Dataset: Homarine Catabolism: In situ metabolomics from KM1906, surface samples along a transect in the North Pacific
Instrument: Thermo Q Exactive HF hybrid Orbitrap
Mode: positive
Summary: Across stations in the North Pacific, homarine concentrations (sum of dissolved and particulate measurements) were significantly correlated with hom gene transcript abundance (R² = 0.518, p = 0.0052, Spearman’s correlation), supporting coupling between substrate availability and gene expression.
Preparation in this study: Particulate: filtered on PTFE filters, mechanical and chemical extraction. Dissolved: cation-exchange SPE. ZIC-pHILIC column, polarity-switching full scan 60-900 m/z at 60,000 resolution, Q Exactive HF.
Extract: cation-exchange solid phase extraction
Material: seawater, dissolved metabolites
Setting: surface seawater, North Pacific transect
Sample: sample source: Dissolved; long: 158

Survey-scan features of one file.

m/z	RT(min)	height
214.943	9.34	2.3e4
71.050	9.34	1.8e4
727.934	9.34	1.7e4
232.155	9.34	1.7e4
158.981	9.34	1.7e4
726.973	9.34	1.7e4
198.011	9.36	4.9e4
174.994	9.36	3.1e4
407.953	9.36	2.3e4
207.040	9.36	2.3e4
147.077	9.36	1.9e4
171.102	9.36	1.8e4
366.373	9.36	1.7e4
95.019	9.36	1.5e4
198.862	9.37	4.0e4
256.821	9.37	3.6e4
220.030	9.37	2.4e4
191.999	9.37	2.0e4
217.118	9.37	2.0e4
158.081	9.37	2.0e4
725.937	9.37	1.5e4
248.164	9.37	1.5e4
138.907	9.39	5.7e4
152.071	9.39	3.3e4
231.875	9.39	2.0e4
221.938	9.39	1.8e4
105.069	9.39	1.6e4
216.940	9.39	1.5e4
140.904	9.40	4.4e4
158.118	9.40	2.0e4
314.779	9.40	1.7e4
175.913	9.40	1.7e4
98.919	9.40	1.5e4
351.991	9.42	4.0e4
458.847	9.42	2.5e4
520.356	9.42	2.3e4
258.818	9.42	2.1e4
131.118	9.43	7.6e4
254.824	9.43	2.6e4
211.108	9.43	1.5e4
212.165	9.43	1.5e4
224.113	9.45	1.5e4
202.144	9.45	1.5e4
196.865	9.47	3.9e4
166.086	9.47	1.7e4
261.144	9.47	1.5e4
130.123	9.47	1.5e4
140.107	9.47	1.5e4
349.995	9.48	6.1e4
96.922	9.48	4.4e4
312.872	9.48	1.5e4
294.033	9.50	4.4e4
133.061	9.50	1.6e4
145.061	9.51	5.4e4
574.853	9.51	1.8e4
314.147	9.51	1.7e4
165.066	9.51	1.6e4
247.129	9.51	1.6e4
77.039	9.53	2.7e4
160.023	9.53	1.8e4
476.857	9.53	1.8e4
396.395	9.53	1.8e4
146.000	9.54	2.8e4
211.097	9.54	1.6e4
98.061	9.54	1.6e4
353.936	9.56	2.1e4
278.212	9.56	1.5e4
60.058	9.59	4.7e4
276.895	9.59	3.3e4
336.862	9.59	2.1e4
414.840	9.59	1.8e4
340.348	9.59	1.6e4
143.082	9.61	4.4e4
230.065	9.61	2.3e4
142.004	9.61	2.2e4
479.865	9.61	1.8e4
222.112	9.61	1.6e4
73.065	9.61	1.6e4
108.045	9.61	1.6e4
107.061	9.62	1.9e4
123.067	9.62	1.5e4
73.085	9.64	1.5e4
92.071	9.64	1.5e4
164.092	9.65	1.8e4
425.267	9.65	1.6e4
229.118	9.67	1.7e4
332.186	9.67	1.7e4
106.053	9.67	1.6e4
188.128	9.68	2.0e4
201.087	9.68	1.5e4
171.102	9.70	1.9e4
175.108	9.70	1.9e4
157.122	9.70	1.5e4
95.019	9.72	1.9e4
149.027	9.72	1.5e4
225.087	9.73	1.5e4
99.056	9.75	5.0e4
200.968	9.75	2.6e4
102.055	9.75	2.4e4
556.843	9.75	1.9e4
357.099	9.75	1.8e4
253.029	9.76	3.0e4
445.165	9.76	1.7e4
430.025	9.76	1.5e4
142.996	9.78	1.5e4
187.144	9.79	2.8e4
167.045	9.79	2.3e4
151.097	9.79	1.9e4
291.069	9.79	1.8e4
456.883	9.79	1.6e4
166.053	9.81	7.7e4
256.059	9.81	2.6e4
193.095	9.81	2.3e4
188.948	9.81	1.9e4
213.094	9.81	1.7e4
246.099	9.81	1.7e4
227.201	9.81	1.7e4
211.097	9.81	1.7e4
130.061	9.81	1.6e4
375.887	9.81	1.5e4
73.040	9.81	1.5e4
136.047	9.82	6.4e4
178.107	9.82	5.7e4
261.121	9.82	5.2e4
188.035	9.82	3.9e4
63.027	9.82	2.2e4
166.975	9.82	2.1e4
228.123	9.82	2.0e4
416.373	9.82	1.7e4
122.072	9.84	2.0e4
207.028	9.84	1.9e4
155.118	9.84	1.8e4
160.097	9.85	3.4e4
247.049	9.85	2.8e4
140.143	9.85	2.1e4
390.964	9.85	1.9e4
114.067	9.85	1.6e4
227.287	9.87	2.4e4
160.133	9.87	2.1e4
188.092	9.87	1.9e4
152.128	9.87	1.6e4
222.950	9.87	1.5e4
224.113	9.89	2.2e4
125.082	9.89	2.2e4
400.974	9.89	1.6e4
141.955	9.89	1.5e4
174.113	9.90	1.8e4
131.082	9.90	1.8e4
273.145	9.90	1.7e4
130.069	9.92	4.9e4
196.061	9.92	2.5e4
188.103	9.92	1.5e4
115.087	9.92	1.5e4
146.118	9.93	4.4e4
271.129	9.93	2.6e4
151.097	9.93	1.6e4
116.053	9.93	1.6e4
153.077	9.97	1.6e4
226.035	9.97	1.6e4
141.983	9.97	1.5e4
143.045	9.98	6.5e4
473.897	9.98	1.6e4
396.395	9.98	1.6e4
360.324	9.98	1.6e4
72.045	9.98	1.6e4
188.027	10.00	2.1e4
282.031	10.00	1.6e4
239.026	10.01	3.5e4
193.134	10.01	1.8e4
294.877	10.01	1.8e4
318.939	10.01	1.7e4
183.102	10.01	1.7e4
211.071	10.01	1.6e4
209.154	10.01	1.5e4
97.040	10.03	7.0e4
85.051	10.03	5.7e4
60.058	10.03	5.0e4
111.067	10.03	4.4e4
123.056	10.03	3.7e4
107.061	10.03	2.8e4
113.046	10.03	2.6e4
73.040	10.03	2.5e4
159.022	10.03	2.5e4
144.081	10.03	2.3e4
97.051	10.03	2.2e4
136.062	10.03	1.8e4
135.067	10.03	1.8e4
140.037	10.03	1.5e4
105.068	10.03	1.5e4
96.056	10.04	5.8e4
120.056	10.04	4.6e4
69.045	10.04	3.5e4
137.057	10.04	2.9e4
86.097	10.04	2.6e4
109.076	10.04	1.9e4
110.060	10.04	1.8e4
106.075	10.04	1.7e4
253.005	10.04	1.6e4
121.051	10.04	1.6e4
108.045	10.06	2.3e4
98.061	10.06	1.8e4
266.101	10.07	2.0e4
115.076	10.07	1.8e4
212.212	10.07	1.7e4
209.013	10.07	1.6e4
170.154	10.09	1.9e4
115.087	10.09	1.8e4
127.112	10.09	1.7e4
114.067	10.09	1.7e4
157.170	10.09	1.6e4
154.050	10.11	5.0e4
130.050	10.11	2.0e4
124.100	10.11	1.9e4
102.034	10.11	1.5e4
104.107	10.12	5.4e4
212.033	10.12	3.2e4
147.077	10.12	2.7e4
128.107	10.12	2.1e4
314.147	10.12	1.9e4
105.070	10.12	1.8e4
202.144	10.12	1.6e4
297.974	10.14	2.2e4
202.180	10.14	1.7e4
360.852	10.14	1.6e4
226.035	10.15	2.0e4
122.060	10.15	1.8e4
257.037	10.15	1.6e4
213.094	10.15	1.6e4
106.053	10.15	1.5e4
329.134	10.17	2.5e4
205.069	10.17	2.3e4
195.088	10.17	2.2e4
276.995	10.17	1.9e4
313.996	10.18	4.2e4
358.201	10.18	2.4e4
218.139	10.18	2.4e4
179.064	10.18	2.1e4
195.077	10.18	1.9e4
369.135	10.18	1.7e4
136.076	10.18	1.5e4
420.332	10.20	2.2e4
243.109	10.20	2.0e4
367.072	10.20	1.8e4
322.867	10.22	2.0e4
128.144	10.22	1.8e4
141.983	10.22	1.8e4
71.050	10.22	1.7e4
162.076	10.23	3.6e4
77.039	10.23	2.9e4
384.403	10.23	2.2e4
155.118	10.23	1.8e4
125.096	10.23	1.7e4
156.052	10.26	2.3e4
182.048	10.26	2.2e4
252.046	10.26	1.9e4
92.071	10.26	1.6e4
134.019	10.26	1.5e4
84.045	10.26	1.5e4
230.085	10.28	2.3e4
200.092	10.28	2.0e4
164.971	10.28	1.8e4
185.117	10.28	1.7e4
141.955	10.29	3.5e4
153.077	10.29	1.8e4
73.065	10.29	1.5e4
340.348	10.31	1.7e4
381.298	10.31	1.6e4
134.081	10.32	5.8e4
159.077	10.32	2.6e4
222.950	10.32	1.9e4
101.080	10.32	1.6e4
139.075	10.32	1.6e4
127.112	10.32	1.5e4
105.043	10.34	6.9e4
160.982	10.34	2.1e4
219.936	10.34	2.0e4
87.064	10.34	1.6e4
128.071	10.34	1.5e4
60.058	10.36	4.5e4
479.865	10.36	2.0e4
130.134	10.36	1.9e4
140.126	10.36	1.7e4
164.092	10.37	5.8e4
291.069	10.37	1.6e4
357.099	10.39	2.0e4
234.134	10.39	2.0e4
140.107	10.39	1.9e4
398.913	10.39	1.9e4
343.154	10.39	1.9e4
111.081	10.39	1.8e4
91.059	10.39	1.6e4
430.025	10.39	1.6e4
460.855	10.39	1.5e4
145.097	10.39	1.5e4
203.103	10.40	3.6e4
357.880	10.40	2.7e4
220.925	10.40	1.7e4
149.117	10.40	1.5e4
196.976	10.42	2.4e4
176.128	10.43	1.9e4
223.038	10.46	2.7e4
230.916	10.46	2.7e4
164.030	10.46	2.0e4
170.154	10.46	1.7e4
152.128	10.46	1.6e4
102.055	10.48	2.0e4
396.395	10.48	1.9e4
384.359	10.48	1.7e4
436.342	10.48	1.6e4
147.080	10.48	1.5e4
245.021	10.50	3.3e4
183.161	10.50	3.2e4
360.852	10.50	1.8e4
354.939	10.50	1.6e4
211.071	10.50	1.6e4
390.965	10.50	1.5e4
267.002	10.51	3.9e4
473.897	10.51	2.1e4
240.065	10.51	2.0e4
126.092	10.51	1.5e4
176.092	10.53	5.7e4
300.977	10.53	2.0e4
417.847	10.54	1.6e4
107.967	10.56	3.3e4
146.093	10.56	1.8e4
179.064	10.56	1.5e4
75.094	10.56	1.5e4
347.145	10.58	3.7e4
212.212	10.58	1.7e4
212.165	10.58	1.7e4
314.886	10.58	1.5e4
174.088	10.61	1.6e4
164.982	10.61	1.6e4
210.197	10.61	1.5e4
226.035	10.61	1.5e4
101.108	10.62	3.9e4
136.950	10.62	1.6e4
189.087	10.64	3.1e4
66.035	10.64	1.8e4
314.147	10.64	1.7e4
318.896	10.64	1.6e4
127.112	10.64	1.6e4
102.067	10.65	1.9e4
210.930	10.65	1.7e4
211.097	10.65	1.6e4
97.065	10.67	2.0e4
304.900	10.67	1.5e4
200.092	10.67	1.5e4
108.045	10.67	1.5e4
124.039	10.69	7.7e4
230.077	10.69	1.8e4
198.149	10.69	1.6e4
113.060	10.69	1.6e4
122.060	10.69	1.5e4
141.066	10.70	2.4e4
115.076	10.70	2.0e4
140.035	10.70	1.7e4
144.081	10.70	1.5e4
380.859	10.70	1.5e4
117.103	10.72	2.1e4
131.051	10.72	1.8e4
73.066	10.72	1.8e4
252.144	10.73	5.9e4
369.958	10.73	1.9e4
385.099	10.73	1.7e4
60.058	10.75	5.1e4
249.013	10.75	1.8e4
193.134	10.75	1.6e4
154.025	10.76	1.6e4
171.074	10.78	4.0e4
189.985	10.78	2.1e4
147.074	10.78	1.9e4
279.975	10.78	1.9e4
129.041	10.80	2.7e4
325.033	10.80	2.2e4
360.181	10.80	2.0e4
232.114	10.80	1.6e4
214.004	10.81	4.7e4
91.051	10.81	3.3e4
176.007	10.81	2.5e4
150.091	10.81	1.5e4
132.043	10.83	3.5e4
94.042	10.83	2.4e4
197.056	10.83	2.0e4
381.298	10.83	1.6e4
288.290	10.83	1.5e4
149.117	10.83	1.5e4
193.053	10.84	5.2e4
215.038	10.84	3.7e4
143.107	10.84	2.2e4
158.071	10.84	2.1e4
224.092	10.84	1.5e4
179.056	10.86	7.2e4
225.087	10.86	2.7e4
288.059	10.86	1.7e4
234.070	10.86	1.6e4
158.097	10.86	1.5e4
179.074	10.87	6.3e4
110.072	10.87	6.1e4
222.113	10.87	2.6e4
